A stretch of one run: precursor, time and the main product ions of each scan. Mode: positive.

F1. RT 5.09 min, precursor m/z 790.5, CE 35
772.4; 100.0,
754.6; 3.3

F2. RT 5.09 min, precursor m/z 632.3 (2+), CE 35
790.5; 100.0,
610.5; 62.9,
772.5; 50.6,
791.5; 28.6,
295.1; 21.9,
611.5; 15.3,
773.5; 14.8,
325.1; 14.0,
457.2; 4.7,
614.5; 4.3,
792.2; 3.3

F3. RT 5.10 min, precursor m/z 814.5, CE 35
574.4; 100.0,
634.4; 80.6,
754.5; 32.4,
605.3; 25.9,
557.4; 13.3,
755.4; 4.7

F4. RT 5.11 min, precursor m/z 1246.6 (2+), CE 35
1228.7; 100.0,
1210.7; 11.4,
1229.6; 5.5

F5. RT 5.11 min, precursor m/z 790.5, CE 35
772.5; 100.0,
754.5; 3.8,
773.1; 3.6

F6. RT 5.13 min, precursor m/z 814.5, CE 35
574.4; 100.0,
634.4; 82.8,
754.5; 44.2,
605.4; 26.5,
557.4; 11.9,
755.5; 7.7,
633.6; 6.4,
592.4; 4.7,
753.5; 4.3,
435.4; 3.0

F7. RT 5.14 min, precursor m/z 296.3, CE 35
279.2; 100.0,
225.2; 38.9,
208.2; 22.4,
278.5; 5.2,
222.2; 3.8

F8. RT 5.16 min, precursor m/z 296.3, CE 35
279.3; 100.0,
225.2; 40.3,
208.2; 22.8,
278.3; 3.6

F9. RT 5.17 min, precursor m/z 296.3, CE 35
279.2; 100.0,
225.2; 40.4,
208.2; 23.9

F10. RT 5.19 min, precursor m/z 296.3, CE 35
279.2; 100.0,
225.2; 39.4,
208.2; 23.3,
278.4; 3.7

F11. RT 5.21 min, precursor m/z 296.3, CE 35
279.2; 100.0,
225.2; 39.8,
208.2; 22.3

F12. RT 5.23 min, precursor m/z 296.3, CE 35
279.3; 100.0,
225.2; 42.2,
208.2; 23.4,
278.4; 5.2

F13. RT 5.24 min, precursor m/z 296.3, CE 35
279.2; 100.0,
225.2; 38.2,
208.2; 22.1

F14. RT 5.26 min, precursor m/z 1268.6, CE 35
1208.7; 100.0,
1209.6; 22.6,
1046.6; 11.7,
590.4; 5.7,
752.5; 5.0,
1028.6; 4.8,
1106.6; 3.0

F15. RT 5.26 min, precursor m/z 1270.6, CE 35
1210.7; 100.0,
1209.7; 47.9,
1211.6; 20.2,
1048.6; 9.1,
1090.6; 8.6,
1208.7; 7.8,
1030.6; 6.1,
1047.6; 4.2,
1252.7; 3.4,
592.4; 3.0

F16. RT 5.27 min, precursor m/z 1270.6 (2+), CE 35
1210.7; 100.0,
1209.7; 27.9,
1211.6; 26.8,
1048.6; 9.1,
1030.6; 7.2,
1208.7; 6.0,
1090.7; 5.5,
1252.6; 3.3

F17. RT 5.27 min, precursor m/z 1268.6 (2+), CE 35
1208.6; 100.0,
1209.6; 13.8,
1046.6; 11.7,
590.4; 5.5,
1028.6; 5.2,
752.5; 4.7

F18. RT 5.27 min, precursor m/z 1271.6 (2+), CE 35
1210.7; 100.0,
1211.6; 58.5,
1212.6; 7.9,
1048.6; 7.3,
1030.6; 6.7,
1049.6; 5.3,
1090.6; 4.2,
1031.6; 3.9

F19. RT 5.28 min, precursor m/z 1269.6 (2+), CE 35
1208.7; 100.0,
1210.7; 63.1,
1209.7; 61.9,
1046.6; 10.7,
590.4; 5.8,
1047.6; 5.7,
752.5; 5.6,
1048.6; 4.9,
1252.7; 4.9,
1028.6; 4.2,
1106.6; 4.1,
1088.6; 3.1

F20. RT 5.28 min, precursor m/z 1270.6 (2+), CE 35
1210.7; 100.0,
1211.6; 28.8,
1209.8; 10.1,
1048.6; 9.2,
1030.7; 6.9,
1090.7; 3.8,
1208.8; 3.3,
1252.7; 3.3,
592.4; 3.0

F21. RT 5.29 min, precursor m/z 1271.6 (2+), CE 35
1210.7; 100.0,
1211.7; 65.3,
1212.7; 9.6,
1048.7; 8.7,
1030.6; 6.7,
1049.7; 5.8,
1090.6; 4.1,
1031.6; 4.1,
592.4; 3.4,
1252.7; 3.0

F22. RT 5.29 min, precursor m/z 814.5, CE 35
754.5; 100.0,
755.4; 18.8,
574.5; 9.0,
592.5; 6.8,
753.6; 6.2,
634.5; 4.5

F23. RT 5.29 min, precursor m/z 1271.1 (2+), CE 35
1210.7; 100.0,
1211.7; 54.3,
1048.7; 8.1,
1030.6; 7.1,
1049.7; 5.4,
1212.6; 4.0,
1031.6; 3.3,
1090.7; 3.1,
1108.7; 3.0

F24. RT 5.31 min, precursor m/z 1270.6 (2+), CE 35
1210.7; 100.0,
1211.6; 32.0,
1048.7; 9.3,
1030.7; 7.3,
1209.8; 4.7,
1049.7; 3.1,
1252.6; 3.1

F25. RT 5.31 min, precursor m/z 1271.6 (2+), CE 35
1210.7; 100.0,
1211.6; 62.3,
1212.6; 12.1,
1048.6; 7.9,
1030.6; 7.0,
1049.6; 5.1,
1031.6; 3.8,
592.4; 3.1,
1252.7; 3.1

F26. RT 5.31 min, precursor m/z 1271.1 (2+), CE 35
1210.7; 100.0,
1211.6; 59.7,
1048.7; 8.9,
1030.6; 6.7,
1049.7; 5.3,
1212.6; 4.8,
1031.6; 3.9,
1090.6; 3.4,
1252.7; 3.3

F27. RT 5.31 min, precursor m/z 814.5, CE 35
754.5; 100.0,
755.5; 14.6,
574.4; 9.3,
592.4; 6.5,
634.4; 4.7,
753.7; 3.0

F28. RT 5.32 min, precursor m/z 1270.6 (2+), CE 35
1210.7; 100.0,
1211.7; 33.3,
1048.6; 9.4,
1030.6; 7.8,
1209.9; 3.9,
1252.7; 3.2,
592.4; 3.1

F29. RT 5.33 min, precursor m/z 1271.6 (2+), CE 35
1210.7; 100.0,
1211.6; 64.9,
1212.6; 10.6,
1030.6; 8.0,
1048.6; 7.9,
1049.6; 5.1,
1031.6; 4.7,
1090.6; 3.0

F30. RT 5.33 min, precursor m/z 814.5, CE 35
754.5; 100.0,
755.4; 16.6,
574.4; 9.2,
592.4; 6.2,
634.4; 4.5

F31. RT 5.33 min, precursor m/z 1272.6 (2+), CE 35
1211.7; 100.0,
1212.7; 39.6,
1210.8; 12.7,
1049.6; 7.5,
1031.7; 6.4,
1213.6; 5.7,
1253.7; 3.0

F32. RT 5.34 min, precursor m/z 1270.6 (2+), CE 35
1210.7; 100.0,
1211.6; 34.2,
1048.6; 9.5,
1030.6; 7.4,
1049.6; 3.4,
1252.6; 3.0

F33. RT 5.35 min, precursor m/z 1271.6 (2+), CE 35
1210.7; 100.0,
1211.7; 65.2,
1212.6; 12.1,
1048.7; 8.3,
1030.6; 7.3,
1049.6; 5.8,
1031.6; 3.7,
1090.7; 3.0,
1252.7; 3.0

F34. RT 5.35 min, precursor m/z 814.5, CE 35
754.5; 100.0,
755.4; 15.7,
574.4; 9.2,
592.4; 6.5,
634.4; 4.7

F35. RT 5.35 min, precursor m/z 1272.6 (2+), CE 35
1211.7; 100.0,
1212.6; 43.6,
1210.8; 13.6,
1049.7; 7.5,
1031.6; 6.6,
1213.6; 6.5,
1050.7; 3.5,
1253.7; 3.4

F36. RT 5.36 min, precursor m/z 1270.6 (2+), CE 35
1210.7; 100.0,
1211.6; 33.9,
1048.6; 9.5,
1030.6; 7.5,
1049.6; 3.4

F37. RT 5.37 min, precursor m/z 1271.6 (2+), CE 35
1210.7; 100.0,
1211.6; 62.9,
1212.6; 11.1,
1048.7; 8.6,
1030.6; 7.5,
1049.6; 5.3,
1031.6; 4.4,
1090.7; 3.3,
1108.7; 3.1,
592.4; 3.0

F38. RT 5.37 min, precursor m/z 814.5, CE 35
754.4; 100.0,
755.4; 18.7,
574.4; 8.8,
592.4; 6.4,
634.4; 4.6

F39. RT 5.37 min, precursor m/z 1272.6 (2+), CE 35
1211.7; 100.0,
1212.7; 39.8,
1210.8; 15.7,
1049.7; 7.3,
1031.6; 6.4,
1213.7; 5.6,
1050.7; 3.5

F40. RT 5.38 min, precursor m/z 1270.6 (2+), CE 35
1210.7; 100.0,
1211.6; 35.1,
1048.6; 8.9,
1030.6; 7.5,
1049.6; 3.3,
1252.7; 3.1

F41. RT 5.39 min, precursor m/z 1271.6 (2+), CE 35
1210.7; 100.0,
1211.6; 59.4,
1212.6; 11.0,
1048.6; 8.2,
1030.6; 6.6,
1049.6; 5.6,
1031.6; 4.0,
1090.6; 3.2

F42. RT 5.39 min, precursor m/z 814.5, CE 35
754.5; 100.0,
755.5; 13.5,
574.4; 9.0,
592.4; 6.3,
634.5; 4.2

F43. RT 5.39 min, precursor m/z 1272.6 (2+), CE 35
1211.7; 100.0,
1212.6; 45.0,
1210.7; 14.9,
1049.6; 7.9,
1031.7; 6.7,
1213.6; 6.4,
1091.7; 3.1,
1050.7; 3.1

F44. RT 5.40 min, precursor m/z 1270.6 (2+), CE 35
1210.7; 100.0,
1211.6; 29.9,
1048.7; 9.0,
1030.6; 7.2

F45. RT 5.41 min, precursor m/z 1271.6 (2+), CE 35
1210.8; 100.0,
1211.7; 62.8,
1212.6; 10.6,
1048.7; 8.8,
1030.6; 6.5,
1049.6; 5.5,
1031.7; 3.8,
1090.6; 3.8,
1108.7; 3.3,
1252.7; 3.1

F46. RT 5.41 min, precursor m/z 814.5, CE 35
754.5; 100.0,
755.4; 13.6,
574.4; 8.5,
592.4; 6.5,
634.5; 4.7

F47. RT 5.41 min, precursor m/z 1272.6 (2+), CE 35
1211.7; 100.0,
1212.6; 38.9,
1210.7; 13.1,
1049.6; 7.3,
1031.6; 6.6,
1213.6; 5.5

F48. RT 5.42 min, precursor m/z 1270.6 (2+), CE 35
1210.7; 100.0,
1211.6; 33.2,
1048.6; 9.4,
1030.7; 7.3,
1252.7; 3.3,
1049.7; 3.2

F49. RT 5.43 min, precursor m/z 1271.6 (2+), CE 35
1210.7; 100.0,
1211.7; 60.9,
1212.6; 11.1,
1048.6; 8.9,
1030.6; 8.0,
1049.7; 4.9,
1031.6; 3.4,
1090.6; 3.2,
1108.7; 3.2

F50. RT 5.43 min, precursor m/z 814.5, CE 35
754.5; 100.0,
755.4; 15.6,
574.4; 9.3,
592.4; 6.5,
634.4; 4.9

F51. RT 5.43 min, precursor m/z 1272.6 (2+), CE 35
1211.8; 100.0,
1212.7; 37.9,
1210.8; 14.7,
1049.7; 7.4,
1031.7; 6.0,
1213.7; 5.9,
1050.7; 3.5,
1253.7; 3.0

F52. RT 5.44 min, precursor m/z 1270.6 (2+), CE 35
1210.7; 100.0,
1211.7; 32.0,
1048.6; 8.6,
1030.6; 7.3,
1252.7; 3.2,
1090.6; 3.1

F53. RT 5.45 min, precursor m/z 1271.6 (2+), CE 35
1210.7; 100.0,
1211.7; 65.0,
1212.6; 11.0,
1048.6; 8.6,
1030.6; 8.1,
1049.6; 5.2,
1031.6; 3.9,
1090.7; 3.5

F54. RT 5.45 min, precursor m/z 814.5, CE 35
754.5; 100.0,
755.4; 19.3,
574.4; 9.2,
592.4; 6.7,
634.4; 4.2

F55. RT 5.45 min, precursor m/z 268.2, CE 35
250.2; 100.0

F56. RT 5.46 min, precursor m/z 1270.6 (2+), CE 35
1210.7; 100.0,
1211.6; 31.2,
1048.6; 9.8,
1030.6; 7.7,
1049.6; 3.3

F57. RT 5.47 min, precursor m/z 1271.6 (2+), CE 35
1210.7; 100.0,
1211.6; 62.2,
1212.6; 11.8,
1048.6; 8.3,
1030.6; 6.9,
1049.6; 5.2,
1031.6; 3.9,
592.4; 3.2

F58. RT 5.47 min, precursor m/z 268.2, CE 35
250.2; 100.0

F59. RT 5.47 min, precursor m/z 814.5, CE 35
754.5; 100.0,
755.5; 21.2,
574.4; 9.7,
592.4; 6.3,
634.5; 4.7

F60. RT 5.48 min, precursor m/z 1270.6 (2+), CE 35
1210.7; 100.0,
1211.6; 29.6,
1048.7; 9.7,
1030.6; 7.2,
1210.1; 3.3,
1252.7; 3.2,
1049.7; 3.2

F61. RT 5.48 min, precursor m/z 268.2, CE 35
250.2; 100.0

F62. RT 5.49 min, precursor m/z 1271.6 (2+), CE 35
1210.7; 100.0,
1211.6; 62.0,
1212.6; 9.4,
1048.6; 7.6,
1030.6; 6.7,
1049.6; 5.0,
1031.6; 3.7,
1090.6; 3.1,
1252.7; 3.0

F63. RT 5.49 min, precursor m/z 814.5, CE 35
754.5; 100.0,
755.4; 19.8,
574.4; 9.6,
592.4; 6.4,
634.4; 4.8

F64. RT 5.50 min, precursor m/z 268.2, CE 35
250.2; 100.0

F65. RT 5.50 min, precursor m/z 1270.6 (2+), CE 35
1210.7; 100.0,
1211.6; 31.2,
1048.7; 9.9,
1030.6; 7.7,
1252.8; 3.4,
1090.6; 3.3

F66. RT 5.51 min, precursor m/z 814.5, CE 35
754.5; 100.0,
755.5; 19.3,
574.4; 7.7,
592.4; 6.1,
634.4; 4.6

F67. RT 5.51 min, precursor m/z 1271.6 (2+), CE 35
1210.7; 100.0,
1211.7; 59.0,
1212.7; 9.1,
1048.6; 8.7,
1030.6; 7.1,
1049.6; 5.2,
1031.6; 3.7,
1090.6; 3.6,
1108.7; 3.0

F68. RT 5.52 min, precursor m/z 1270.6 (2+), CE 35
1210.7; 100.0,
1211.6; 29.2,
1048.6; 9.1,
1030.6; 6.7

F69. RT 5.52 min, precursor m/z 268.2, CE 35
250.2; 100.0

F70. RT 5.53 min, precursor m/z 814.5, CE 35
754.5; 100.0,
755.5; 15.1,
574.4; 8.9,
592.4; 6.6,
634.4; 4.9,
652.5; 3.0

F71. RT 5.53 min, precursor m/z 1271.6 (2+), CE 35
1210.7; 100.0,
1211.6; 60.4,
1212.6; 9.3,
1048.7; 7.6,
1030.6; 6.7,
1049.7; 5.1,
1031.6; 4.4

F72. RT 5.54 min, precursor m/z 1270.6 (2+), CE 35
1210.7; 100.0,
1211.7; 27.9,
1048.7; 8.8,
1030.6; 6.8

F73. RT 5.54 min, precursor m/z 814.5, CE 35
754.5; 100.0,
755.5; 15.7,
574.4; 8.7,
592.5; 6.4,
634.4; 5.1

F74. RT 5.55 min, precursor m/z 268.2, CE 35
250.2; 100.0
